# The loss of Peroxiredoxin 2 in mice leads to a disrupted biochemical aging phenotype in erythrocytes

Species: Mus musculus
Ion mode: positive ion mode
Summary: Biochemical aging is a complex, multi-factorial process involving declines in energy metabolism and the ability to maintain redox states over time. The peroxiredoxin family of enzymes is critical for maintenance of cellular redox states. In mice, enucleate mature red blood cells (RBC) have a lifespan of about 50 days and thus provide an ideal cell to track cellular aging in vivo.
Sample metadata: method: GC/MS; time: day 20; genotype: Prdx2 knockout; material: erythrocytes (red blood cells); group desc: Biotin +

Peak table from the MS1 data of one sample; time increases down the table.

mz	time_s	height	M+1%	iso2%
57.1	849	7.4e4	-	-
282.2	849	1.3e5	-	-
299.2	849	1.1e5	-	-
265.2	849	7.9e4	-	-
77.2	849	6.8e4	-	-
132.2	850	8.3e4	-	-
251.1	850	6.5e4	-	-
204.4	850	6.1e4	-	-
203.3	850	6.0e4	-	-
193.0	851	1.2e5	-	-
149.1	851	6.9e4	-	-
295.2	851	6.8e4	-	-
355.2	851	1.7e5	-	-
55.2	851	9.8e4	-	-
129.0	851	6.5e4	-	-
430.0	851	9.7e4	-	-
415.1	851	7.4e4	-	-
354.5	851	6.7e4	-	-
222.2	851	6.1e4	-	-
221.3	852	1.6e5	-	-
429.1	852	1.1e5	-	-
280.2	852	7.8e4	-	-
343.0	852	8.2e4	-	-
340.3	852	6.7e4	-	-
279.4	852	6.4e4	-	-
72.1	852	7.0e4	-	-
249.0	853	7.2e4	-	-
265.3	853	7.4e4	-	-
356.4	853	6.0e4	-	-
72.3	854	2.0e5	-	-
190.7	854	1.1e5	-	-
135.0	855	7.4e4	-	-
55.1	855	6.9e4	-	-
324.8	855	1.0e5	-	-
204.8	855	8.0e4	-	-
280.6	856	1.6e5	-	-
251.1	856	6.3e4	-	-
222.0	856	5.9e4	-	-
82.1	856	5.9e4	-	-
264.9	857	9.1e4	-	-
